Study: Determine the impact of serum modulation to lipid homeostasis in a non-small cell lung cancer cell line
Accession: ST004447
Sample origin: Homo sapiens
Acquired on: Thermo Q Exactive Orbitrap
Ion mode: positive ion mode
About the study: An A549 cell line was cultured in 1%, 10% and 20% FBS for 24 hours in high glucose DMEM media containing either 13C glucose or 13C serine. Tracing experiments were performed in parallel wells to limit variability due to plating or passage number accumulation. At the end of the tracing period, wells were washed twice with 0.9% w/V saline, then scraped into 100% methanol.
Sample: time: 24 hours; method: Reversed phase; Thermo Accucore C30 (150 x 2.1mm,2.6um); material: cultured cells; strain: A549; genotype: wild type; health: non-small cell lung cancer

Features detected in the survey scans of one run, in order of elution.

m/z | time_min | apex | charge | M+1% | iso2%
450.269 | 2.44 | 4.0e5 | - | - | -
290.196 | 2.44 | 3.9e5 | - | - | -
455.204 | 2.44 | 3.2e5 | - | - | -
255.159 | 2.44 | 3.2e5 | - | - | -
343.115 | 2.44 | 2.8e5 | - | - | -
425.193 | 2.44 | 2.6e5 | - | - | -
506.295 | 2.44 | 2.6e5 | - | - | -
379.151 | 2.44 | 2.4e5 | - | - | -
269.174 | 2.44 | 2.1e5 | - | - | -
343.151 | 2.44 | 2.0e5 | - | - | -
329.136 | 2.44 | 1.8e5 | - | - | -
483.199 | 2.44 | 1.8e5 | - | - | -
443.204 | 2.44 | 1.8e5 | - | - | -
534.327 | 2.44 | 1.7e5 | - | - | -
343.211 | 2.44 | 1.6e5 | - | - | -
342.227 | 2.44 | 1.6e5 | - | - | -
274.201 | 2.44 | 1.6e5 | - | - | -
527.225 | 2.44 | 1.4e5 | - | - | -
243.159 | 2.44 | 1.3e5 | - | - | -
529.241 | 2.44 | 1.3e5 | - | - | -
513.246 | 2.44 | 1.3e5 | - | - | -
387.177 | 2.44 | 1.3e5 | - | - | -
257.174 | 2.44 | 1.1e5 | - | - | -
419.247 | 2.44 | 1.1e5 | - | - | -
239.164 | 2.44 | 1.1e5 | - | - | -
548.342 | 2.44 | 1.1e5 | - | - | -
402.248 | 2.45 | 5.0e5 | - | - | -
364.232 | 2.45 | 3.8e5 | - | - | -
334.222 | 2.45 | 3.7e5 | - | - | -
446.274 | 2.45 | 2.9e5 | - | - | -
515.225 | 2.45 | 1.7e5 | - | - | -
237.148 | 2.45 | 1.6e5 | - | - | -
269.138 | 2.45 | 1.5e5 | - | - | -
273.169 | 2.45 | 1.4e5 | - | - | -
518.332 | 2.45 | 1.1e5 | - | - | -
564.338 | 2.45 | 1.1e5 | - | - | -
478.301 | 2.46 | 1.6e5 | - | - | -
369.226 | 2.46 | 1.6e5 | - | - | -
299.148 | 2.46 | 1.6e5 | - | - | -
249.148 | 2.46 | 1.3e5 | - | - | -
508.311 | 2.46 | 1.3e5 | - | - | -
399.177 | 2.47 | 4.1e5 | - | - | -
429.188 | 2.47 | 2.1e5 | - | - | -
520.311 | 2.47 | 1.7e5 | - | - | -
499.230 | 2.47 | 1.7e5 | - | - | -
351.215 | 2.47 | 1.4e5 | - | - | -
313.201 | 2.47 | 1.3e5 | - | - | -
469.219 | 2.47 | 1.2e5 | - | - | -
288.216 | 2.47 | 1.2e5 | - | - | -
390.248 | 2.48 | 5.2e5 | 1 | 16 | -
393.286 | 2.48 | 4.3e5 | - | - | -
464.285 | 2.48 | 1.9e5 | - | - | -
392.264 | 2.48 | 1.6e5 | - | - | -
395.183 | 2.48 | 1.3e5 | - | - | -
219.138 | 2.48 | 1.1e5 | - | - | -
492.280 | 2.49 | 3.7e5 | - | - | -
418.279 | 2.49 | 2.4e5 | - | - | -
325.200 | 2.49 | 2.4e5 | - | - | -
386.253 | 2.49 | 2.2e5 | - | - | -
504.316 | 2.49 | 1.5e5 | - | - | -
394.243 | 2.50 | 3.2e5 | - | - | -
267.159 | 2.50 | 2.1e5 | - | - | -
422.274 | 2.50 | 1.3e5 | - | - | -
399.141 | 2.51 | 1.1e6 | 1 | 18 | -
374.253 | 2.51 | 2.4e5 | - | - | -
369.167 | 2.51 | 2.0e5 | - | - | -
318.227 | 2.51 | 2.0e5 | - | - | -
413.193 | 2.51 | 1.7e5 | - | - | -
228.196 | 2.51 | 1.5e5 | - | - | -
339.156 | 2.51 | 1.2e5 | - | - | -
383.242 | 2.51 | 1.1e5 | - | - | -
457.219 | 2.52 | 1.5e5 | - | - | -
357.167 | 2.52 | 1.1e5 | - | - | -
460.290 | 2.53 | 2.7e5 | - | - | -
474.306 | 2.53 | 1.7e5 | - | - | -
330.227 | 2.54 | 2.1e5 | - | - | -
472.290 | 2.54 | 1.6e5 | - | - | -
492.316 | 2.54 | 1.2e5 | - | - | -
348.238 | 2.54 | 2.2e5 | - | - | -
376.259 | 2.55 | 8.1e5 | 1 | 19 | -
406.243 | 2.55 | 5.2e5 | - | - | -
448.290 | 2.55 | 2.0e5 | - | - | -
513.209 | 2.55 | 1.8e5 | - | - | -
344.243 | 2.55 | 1.8e5 | - | - | -
253.143 | 2.55 | 1.5e5 | - | - | -
402.285 | 2.55 | 1.2e5 | - | - | -
379.215 | 2.57 | 2.8e5 | - | - | -
327.216 | 2.57 | 1.1e5 | - | - | -
406.279 | 2.59 | 1.1e5 | - | - | -
358.258 | 2.59 | 1.1e5 | - | - | -
322.222 | 2.60 | 1.1e5 | - | - | -
444.295 | 2.61 | 1.2e5 | - | - | -
309.206 | 2.61 | 1.1e5 | - | - | -
362.253 | 2.62 | 1.7e5 | - | - | -
237.185 | 2.62 | 1.2e5 | - | - | -
332.243 | 2.67 | 1.6e5 | - | - | -
295.190 | 2.67 | 1.5e5 | - | - | -
462.306 | 2.67 | 1.3e5 | - | - | -
388.269 | 2.69 | 1.9e5 | - | - | -
432.295 | 2.76 | 1.2e5 | - | - | -
285.290 | 2.77 | 5.6e5 | - | - | -
230.248 | 2.77 | 3.5e5 | 1 | 13 | -
240.232 | 2.79 | 3.4e5 | 1 | 16 | -
343.295 | 2.83 | 3.1e5 | - | - | -
295.227 | 2.89 | 1.1e5 | - | - | -
301.285 | 2.90 | 2.5e5 | 1 | 18 | -
305.303 | 2.95 | 1.0e6 | - | - | -
279.232 | 3.05 | 1.1e5 | - | - | -
297.242 | 3.06 | 1.1e5 | - | - | -
267.172 | 3.55 | 3.5e5 | - | - | -
313.321 | 3.56 | 1.2e5 | - | - | -
315.195 | 3.56 | 1.1e5 | - | - | -
268.263 | 3.68 | 2.0e5 | - | - | -
371.326 | 3.69 | 3.3e5 | - | - | -
301.141 | 3.73 | 1.1e5 | - | - | -
259.190 | 3.75 | 2.6e5 | - | - | -
279.159 | 3.76 | 2.4e5 | - | - | -
399.250 | 3.76 | 1.2e5 | - | - | -
468.308 | 3.95 | 1.5e5 | - | - | -
247.227 | 4.19 | 1.1e5 | - | - | -
494.324 | 4.28 | 2.7e5 | 1 | 25 | -
307.333 | 4.40 | 1.9e5 | - | - | -
522.319 | 4.41 | 1.2e5 | - | - | -
505.303 | 4.44 | 1.6e5 | - | - | -
289.323 | 4.45 | 2.8e5 | - | - | -
544.340 | 4.51 | 2.4e5 | 1 | 28 | -
502.293 | 4.52 | 2.8e5 | - | - | -
572.333 | 4.54 | 2.4e5 | - | - | -
487.355 | 4.76 | 1.1e6 | - | - | -
360.232 | 4.76 | 2.3e5 | 1 | 26 | -
482.324 | 4.76 | 1.3e5 | 1 | 24 | -
332.201 | 4.76 | 1.1e5 | - | - | -
315.174 | 4.77 | 9.3e5 | 1 | 24 | -
530.288 | 4.77 | 4.8e5 | - | - | -
488.359 | 4.80 | 2.7e5 | - | - | -
533.298 | 4.82 | 2.8e5 | - | - | -
445.308 | 4.84 | 1.4e5 | - | - | -
570.353 | 4.84 | 1.2e5 | - | - | -
531.291 | 4.93 | 1.2e5 | - | - | -
309.349 | 5.06 | 2.0e5 | 1 | 19 | -
400.342 | 5.35 | 1.2e5 | 1 | 27 | -
498.346 | 6.03 | 2.7e5 | - | - | -
518.321 | 6.05 | 2.2e5 | - | - | -
499.349 | 6.09 | 2.9e5 | 1 | 28 | -
524.334 | 6.09 | 1.8e5 | - | - | -
361.365 | 6.30 | 1.4e5 | - | - | -
468.389 | 6.30 | 1.1e5 | - | - | -
525.365 | 6.35 | 1.8e5 | 1 | 25 | 12
360.362 | 6.41 | 5.5e5 | - | - | -
424.363 | 6.42 | 1.1e5 | 1 | 22 | -
523.359 | 6.44 | 5.6e5 | - | - | -
380.336 | 6.49 | 1.5e5 | - | - | -
363.310 | 6.50 | 1.1e5 | - | - | -
336.310 | 6.51 | 2.4e5 | - | - | -
550.350 | 6.55 | 4.0e5 | - | - | -
319.284 | 6.64 | 1.9e5 | - | - | -
551.354 | 6.65 | 1.2e5 | - | - | -
275.258 | 6.75 | 2.5e5 | 1 | 16 | -
292.284 | 6.75 | 2.4e5 | 1 | 15 | -
504.334 | 6.95 | 1.1e5 | - | - | -
508.303 | 7.05 | 1.1e5 | - | - | -
480.344 | 7.27 | 1.5e5 | 1 | 24 | -
482.360 | 7.47 | 1.5e5 | - | - | -
330.245 | 7.67 | 2.3e5 | - | - | -
516.390 | 7.68 | 5.7e5 | - | - | -
510.355 | 7.69 | 3.5e5 | - | - | -
358.367 | 7.75 | 1.8e5 | 1 | 25 | -
473.339 | 7.98 | 4.0e5 | 1 | 22 | -
428.373 | 8.81 | 1.5e5 | - | - | -
430.389 | 8.91 | 1.5e5 | 1 | 25 | -
353.341 | 8.93 | 1.3e5 | 1 | 30 | -
270.315 | 9.02 | 3.9e5 | 1 | 18 | -
650.438 | 9.22 | 1.9e5 | - | - | -
527.380 | 9.54 | 2.0e5 | 1 | 20 | -
547.356 | 9.54 | 1.3e5 | - | - | -
546.353 | 9.58 | 4.9e5 | - | - | -
550.386 | 9.84 | 1.6e5 | 1 | 34 | -
311.294 | 10.21 | 1.1e5 | 1 | 24 | -
320.315 | 10.47 | 1.1e5 | - | - | -
628.194 | 10.73 | 2.2e5 | 1 | 56 | -
228.196 | 10.93 | 2.1e5 | - | - | -
408.308 | 10.94 | 3.6e5 | 1 | 23 | -
431.384 | 10.96 | 6.7e5 | 1 | 22 | 3
508.376 | 10.96 | 1.5e5 | 1 | 33 | -
473.281 | 10.96 | 1.1e5 | - | - | -
244.190 | 10.97 | 2.0e5 | - | - | -
226.180 | 10.97 | 2.0e5 | - | - | -
209.153 | 10.97 | 1.4e5 | - | - | -
424.282 | 10.97 | 1.4e5 | 1 | 26 | -
510.392 | 11.31 | 1.2e5 | 1 | 26 | -
538.387 | 11.47 | 2.2e5 | - | - | -
358.277 | 11.59 | 1.4e5 | - | - | -
284.294 | 11.76 | 5.0e5 | - | - | -
501.371 | 11.77 | 3.7e5 | - | - | -
244.190 | 11.78 | 3.6e5 | 1 | 14 | -
386.326 | 11.78 | 1.2e5 | - | - | -
431.384 | 11.81 | 6.6e5 | 1 | 25 | -
408.308 | 11.84 | 3.1e5 | - | - | -
228.196 | 11.85 | 3.8e5 | - | - | -
424.282 | 11.85 | 1.3e5 | - | - | -
